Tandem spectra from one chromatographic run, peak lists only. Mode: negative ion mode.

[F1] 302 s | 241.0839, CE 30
114.9731 100
157.0969 78
158.9623 52

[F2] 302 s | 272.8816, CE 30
116.9255 100

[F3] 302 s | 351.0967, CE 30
72.9923 15
248.9807 42
308.0903 100
351.0921 80

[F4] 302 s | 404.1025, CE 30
61.9869 100

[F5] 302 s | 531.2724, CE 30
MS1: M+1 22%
441.2365 38
471.1663 39
487.2510 100
531.2711 21

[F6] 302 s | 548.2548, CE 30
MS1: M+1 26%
386.1863 21
430.2008 7
460.2071 38
504.2113 36
504.2470 24
504.2643 24
548.2558 100

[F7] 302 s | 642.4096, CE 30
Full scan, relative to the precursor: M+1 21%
598.3998 100

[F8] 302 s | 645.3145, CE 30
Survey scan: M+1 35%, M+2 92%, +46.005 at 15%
645.2454 29
645.2927 29
645.3147 100

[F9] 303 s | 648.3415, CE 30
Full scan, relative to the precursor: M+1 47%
328.1741 8
427.2647 27
499.3135 15
612.3582 40
612.3750 100
648.3419 29

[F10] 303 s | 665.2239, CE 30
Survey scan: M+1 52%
169.0593 7
246.0897 39
246.1061 9
290.0792 100
612.3876 27

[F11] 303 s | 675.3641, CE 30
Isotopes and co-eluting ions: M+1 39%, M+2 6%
61.9883 94
427.2651 8
612.3641 100
612.4114 6
675.3569 18

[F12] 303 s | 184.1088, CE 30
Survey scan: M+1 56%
157.0926 100

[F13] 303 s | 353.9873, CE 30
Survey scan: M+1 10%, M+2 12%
70.0307 7
111.0174 20
114.0173 4
120.0103 5
139.0154 100
148.0110 21
173.0002 5

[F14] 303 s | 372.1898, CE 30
41.9973 20
130.0852 100
146.0432 9
180.1043 72
199.1803 43
223.1094 57
224.0928 11
243.1680 59
310.2133 54

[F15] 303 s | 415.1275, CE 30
59.0163 11
148.0034 6
223.0678 14
241.0766 100

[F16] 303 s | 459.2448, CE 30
209.1073 53
242.1887 34
380.1765 100

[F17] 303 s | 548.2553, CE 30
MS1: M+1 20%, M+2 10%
386.1679 42
398.1897 11
403.1788 17
403.1897 6
416.1840 15
430.2135 6
447.2069 9
460.1844 6
460.2040 27
486.2112 9
504.2378 72
504.2702 3
548.2588 100

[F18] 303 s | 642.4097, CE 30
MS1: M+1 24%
265.1511 3
598.3925 100
624.3351 5
624.4193 5

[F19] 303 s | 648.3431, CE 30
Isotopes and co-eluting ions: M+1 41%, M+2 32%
427.2593 16
612.3696 100
648.3420 6

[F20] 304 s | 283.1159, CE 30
162.9939 100

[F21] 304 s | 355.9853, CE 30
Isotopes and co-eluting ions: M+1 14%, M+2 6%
42.0018 14
61.9861 25
114.0201 51
139.0137 100

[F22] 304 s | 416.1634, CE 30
96.0116 14
113.0194 15
128.0361 8
130.0894 37
138.0493 9
138.0563 19
224.0718 5
324.2079 26
372.1953 28
386.1941 100
386.2137 29

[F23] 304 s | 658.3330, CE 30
614.3019 48
614.3367 19
658.3357 100

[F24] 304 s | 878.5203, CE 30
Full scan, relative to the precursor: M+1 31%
265.1470 100

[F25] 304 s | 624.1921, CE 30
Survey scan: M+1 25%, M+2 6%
128.0345 9
171.0730 4
249.0530 100
578.1597 3
624.2009 40

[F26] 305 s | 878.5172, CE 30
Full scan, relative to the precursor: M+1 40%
265.1473 100
265.1783 4
878.5229 33

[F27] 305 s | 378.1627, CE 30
343.1243 100

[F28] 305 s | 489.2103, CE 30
310.0972 81
322.0999 83
471.2148 100

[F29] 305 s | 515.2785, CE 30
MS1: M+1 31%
201.1066 8
454.2282 8
471.2163 4
471.2522 100
515.2818 45

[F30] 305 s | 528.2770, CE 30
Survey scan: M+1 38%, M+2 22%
484.2576 41
510.2977 42
528.2781 100

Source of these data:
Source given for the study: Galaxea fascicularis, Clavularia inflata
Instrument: ABI Sciex 6600 TripleTOF
Time: 72 h
Material: whole coral holobiont
Method: HILIC, negative mode
Treatment: control (27 °C)
This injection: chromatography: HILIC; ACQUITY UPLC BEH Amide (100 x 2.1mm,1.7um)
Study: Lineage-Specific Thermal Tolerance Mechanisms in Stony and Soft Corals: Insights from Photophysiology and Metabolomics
